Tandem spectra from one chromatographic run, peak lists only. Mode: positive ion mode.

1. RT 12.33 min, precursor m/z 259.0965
strong (>30%): 259.0955
medium (5-30%): 84.0809 90.9777 95.0452 135.9283 139.9963 148.0863 162.0690 178.0590 188.1197 189.0220 189.0534 198.0604 199.1215 201.0480 202.0594 205.0460 213.0490 213.9663 215.8890 217.0470 226.0579 229.0534 231.0626 243.0679 243.1232 257.1174
weak (<5%): 229.8961

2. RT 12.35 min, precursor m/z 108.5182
strong (>30%): 99.5156 108.5173
medium (5-30%): 98.0097 104.5162

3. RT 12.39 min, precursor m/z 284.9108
strong (>30%): 116.9719 261.8932 279.9039
medium (5-30%): 97.0632 99.1149 105.9650 111.1233 115.9662 160.0674 192.8752 199.8749 210.8899 228.9025 233.9003 238.8319 238.8798 242.2560 243.8828 246.9117 251.8777 256.8902 257.9259 258.8930 262.8904 272.8714 279.8760 281.8215 283.2706

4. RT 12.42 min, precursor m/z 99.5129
strong (>30%): 88.0057 97.0120 98.0086

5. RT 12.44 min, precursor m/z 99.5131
strong (>30%): 88.0047 97.0105 98.0075
medium (5-30%): 78.9987 89.0029 92.9449

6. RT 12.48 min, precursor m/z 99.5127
strong (>30%): 97.0100
medium (5-30%): 74.9371 79.0016 88.0014

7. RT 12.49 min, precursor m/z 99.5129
strong (>30%): 88.0052 97.0108
medium (5-30%): 87.9900 98.0081

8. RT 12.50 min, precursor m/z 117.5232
strong (>30%): 94.9449 95.9544 115.9657

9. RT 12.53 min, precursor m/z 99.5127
strong (>30%): 97.0117
medium (5-30%): 74.9339 79.0007 88.0038 88.9827 93.9563

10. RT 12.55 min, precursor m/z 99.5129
strong (>30%): 97.0107
medium (5-30%): 74.9378 78.9863 88.0027
weak (<5%): 83.0857

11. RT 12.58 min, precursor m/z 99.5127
strong (>30%): 97.0102
medium (5-30%): 87.9946 88.0047 98.0098

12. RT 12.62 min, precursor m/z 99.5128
strong (>30%): 78.9999 97.0096
medium (5-30%): 88.0047 92.9504 97.1094 98.0004

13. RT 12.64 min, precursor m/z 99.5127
strong (>30%): 97.0093 98.0077
medium (5-30%): 74.9367 82.0662 88.0046

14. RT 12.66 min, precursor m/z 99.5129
strong (>30%): 97.0104
medium (5-30%): 88.0018 89.0018

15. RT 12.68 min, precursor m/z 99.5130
strong (>30%): 97.0103
medium (5-30%): 88.0014 96.9870

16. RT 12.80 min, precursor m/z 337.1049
strong (>30%): 337.1056
weak (<5%): 95.0892 153.0992 170.0758 202.9742 215.1216 221.0023 229.9526 230.8967 242.8460 247.0641 248.8525 249.8875 253.1056 253.8570 258.8644 276.8465 292.8759 294.1778 296.3225 299.1620 320.2857 326.9625 330.8858 331.8936 335.1501 335.1844

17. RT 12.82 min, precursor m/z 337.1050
strong (>30%): 337.1066
medium (5-30%): 167.0795 184.8912 205.1935 219.1711 241.0854 291.1618 303.3035
weak (<5%): 208.9115 288.8801

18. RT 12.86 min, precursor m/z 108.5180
strong (>30%): 98.0184 101.0068 106.0149

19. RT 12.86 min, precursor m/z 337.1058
strong (>30%): 337.1026
medium (5-30%): 83.0864 94.0651 123.1179 149.0571 149.8801 190.8948 196.1616 216.9081 277.2158 290.8754 308.8960 314.2079 335.2152
weak (<5%): 296.3368

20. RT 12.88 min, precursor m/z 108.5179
strong (>30%): 82.0596 98.0052 106.0137

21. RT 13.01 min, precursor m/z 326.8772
strong (>30%): 90.9751 233.9049 261.8934 271.0996 279.9069 281.9011 284.9104
medium (5-30%): 117.9616 118.9651 126.1310 128.1064 158.9653 174.0945 228.8946 235.8991 239.0708 243.8847 253.9042 257.1104 262.8947 280.9030 280.9246 284.8219 285.1131 286.1252 295.1259 297.1135 325.1627

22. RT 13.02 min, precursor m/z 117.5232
strong (>30%): 74.9372 76.9334 94.9428 98.9619 104.9404

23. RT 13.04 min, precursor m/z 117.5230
strong (>30%): 74.9290 92.9497 95.9510

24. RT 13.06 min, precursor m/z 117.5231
strong (>30%): 76.9341 101.1053

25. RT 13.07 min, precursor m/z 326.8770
strong (>30%): 90.9724 98.9875 106.0374 158.9654 211.0745 233.9010 241.0546 243.9003 244.0934 251.9100 256.8988 261.8922 271.0946 279.9029 281.9006 284.9055 325.3222
medium (5-30%): 200.8682 212.8683 243.1115 243.8709 262.1960 263.8137 285.0785 286.3033 298.1114 302.8157 305.6933

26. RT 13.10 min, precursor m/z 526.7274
strong (>30%): 190.9024 208.9115
medium (5-30%): 80.9313 81.0351 89.0575 90.9776 150.9295 188.9066 190.9329 191.9051 226.9537 231.0192 233.1614 244.8407 252.8710 261.8416 284.8074 285.8100 324.7974 331.8973 357.1581 388.8418 458.7589 477.9813 522.7158 523.6056 524.0927 524.3167

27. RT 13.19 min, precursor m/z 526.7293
strong (>30%): 190.9025
medium (5-30%): 132.9884 188.9149 191.8961 192.9018 192.9350 208.9119 226.9553 229.0670 239.1202 245.8729 268.2984 310.9695 328.9957 342.7584 356.8706 364.1586 379.1170 388.7726 410.7556 412.7682 423.7143 456.7324 460.9941 487.8733 496.8373 501.9580 523.6072

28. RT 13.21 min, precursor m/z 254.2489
strong (>30%): 254.2491
medium (5-30%): 82.9475 83.0889 116.9723 130.0358 139.1161 167.1286 168.1091 184.8874 212.2347 213.2378 217.1588

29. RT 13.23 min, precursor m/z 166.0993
strong (>30%): 166.0991
medium (5-30%): 84.0438 94.0374 107.0613 108.0799 110.0617 124.0862 125.0797 148.0853 149.0706 150.0938

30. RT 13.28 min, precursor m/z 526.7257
strong (>30%): 190.9010
medium (5-30%): 80.9433 90.9757 133.9820 135.0009 158.9627 162.8871 168.0038 175.1324 184.8866 191.9059 192.9418 208.9093 226.9490 233.8994 253.8478 258.8200 310.0311 314.1991 359.7538 377.7464 379.1346 410.7608 419.0041 449.8593 484.0255 523.9916 524.5915

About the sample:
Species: Citrus sinensis
Mass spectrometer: maXis 4G
Preparation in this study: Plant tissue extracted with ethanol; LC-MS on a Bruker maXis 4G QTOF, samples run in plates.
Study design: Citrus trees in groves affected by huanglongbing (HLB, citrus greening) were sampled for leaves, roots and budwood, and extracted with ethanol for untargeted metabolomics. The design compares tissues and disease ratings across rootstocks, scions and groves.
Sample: strain: Hamlin; material: Budwood; genotype: rootstock: Swingle; hlb disease rating: 3.5; health: Sick
Project: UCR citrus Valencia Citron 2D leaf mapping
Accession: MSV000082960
